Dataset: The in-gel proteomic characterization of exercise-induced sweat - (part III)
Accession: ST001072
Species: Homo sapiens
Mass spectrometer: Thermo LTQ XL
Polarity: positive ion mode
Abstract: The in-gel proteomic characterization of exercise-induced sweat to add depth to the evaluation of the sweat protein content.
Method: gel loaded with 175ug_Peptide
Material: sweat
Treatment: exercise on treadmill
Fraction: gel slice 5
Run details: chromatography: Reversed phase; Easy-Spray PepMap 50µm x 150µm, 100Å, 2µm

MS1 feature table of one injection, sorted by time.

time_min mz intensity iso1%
13.76 704.802 5.6e3 -
13.76 689.828 4.8e3 -
13.76 592.819 4.5e3 -
13.76 615.830 4.5e3 -
13.76 421.859 3.9e3 -
13.79 812.765 6.3e3 -
13.79 374.904 5.9e3 -
13.79 617.811 3.9e3 -
13.79 814.764 3.8e3 -
13.81 838.798 7.0e3 -
13.81 808.742 5.9e3 -
13.81 788.741 5.7e3 -
13.81 902.733 4.4e3 -
13.87 906.752 5.1e3 -
13.92 421.004 8.0e3 -
13.92 709.816 6.2e3 -
13.92 582.860 4.3e3 -
14.01 833.826 6.5e3 -
14.01 1043.664 5.5e3 -
14.01 1120.746 5.4e3 -
14.01 874.746 4.7e3 -
14.08 761.759 9.2e3 -
14.08 742.747 6.2e3 -
14.08 1036.709 4.2e3 -
14.12 466.872 5.4e3 -
14.15 770.779 8.4e3 -
14.15 705.801 6.5e3 -
14.15 582.802 5.1e3 -
14.18 442.908 5.5e3 -
14.18 902.717 4.7e3 -
14.18 515.891 4.2e3 -
14.18 568.871 3.8e3 -
14.24 517.844 5.1e3 -
14.24 713.875 3.6e3 -
14.26 787.750 8.1e3 -
14.26 702.804 7.8e3 -
14.26 844.816 7.1e3 -
14.26 610.749 5.9e3 -
14.26 838.797 5.2e3 -
14.26 749.765 4.6e3 -
